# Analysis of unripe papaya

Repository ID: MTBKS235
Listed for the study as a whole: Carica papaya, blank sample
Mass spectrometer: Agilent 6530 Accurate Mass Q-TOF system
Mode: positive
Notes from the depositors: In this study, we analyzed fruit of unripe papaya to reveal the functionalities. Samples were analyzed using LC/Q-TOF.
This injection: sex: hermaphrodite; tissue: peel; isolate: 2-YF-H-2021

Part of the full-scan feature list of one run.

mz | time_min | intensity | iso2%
230.248 | 32.28 | 1.7e3 | -
308.279 | 32.28 | 1.3e3 | -
157.062 | 32.28 | 1.1e3 | -
660.489 | 32.29 | 1.2e3 | -
158.153 | 32.29 | 1.4e3 | -
694.141 | 32.30 | 1.9e3 | -
158.966 | 32.32 | 1.2e3 | -
261.241 | 32.32 | 1.5e3 | -
361.220 | 32.33 | 2.3e3 | -
361.222 | 32.35 | 2.5e3 | -
383.203 | 32.35 | 2.3e3 | -
185.094 | 32.35 | 1.9e3 | -
218.210 | 32.39 | 1.3e3 | -
678.477 | 32.39 | 1.3e3 | -
230.248 | 32.41 | 1.6e3 | -
228.196 | 32.42 | 1.7e3 | -
284.333 | 32.42 | 1.7e3 | -
924.015 | 32.42 | 2.0e3 | -
261.238 | 32.42 | 1.2e3 | -
304.298 | 32.44 | 1.2e3 | -
274.274 | 32.46 | 1.4e3 | -
185.095 | 32.47 | 2.0e3 | -
408.312 | 32.47 | 1.5e3 | -
556.440 | 32.50 | 1.3e3 | -
102.089 | 32.50 | 1.2e3 | -
748.041 | 32.51 | 1.3e3 | -
284.334 | 32.52 | 1.5e3 | -
308.284 | 32.52 | 1.2e3 | -
556.438 | 32.52 | 1.2e3 | -
616.464 | 32.53 | 1.6e3 | -
157.062 | 32.53 | 1.2e3 | -
634.452 | 32.54 | 1.6e3 | -
273.185 | 32.54 | 2.9e3 | -
304.295 | 32.55 | 1.3e3 | -
193.143 | 32.56 | 1.5e3 | -
227.101 | 32.57 | 1.4e3 | -
226.175 | 32.57 | 1.5e3 | -
247.228 | 32.58 | 1.3e3 | -
141.958 | 32.58 | 1.4e3 | -
158.081 | 32.59 | 2.3e3 | -
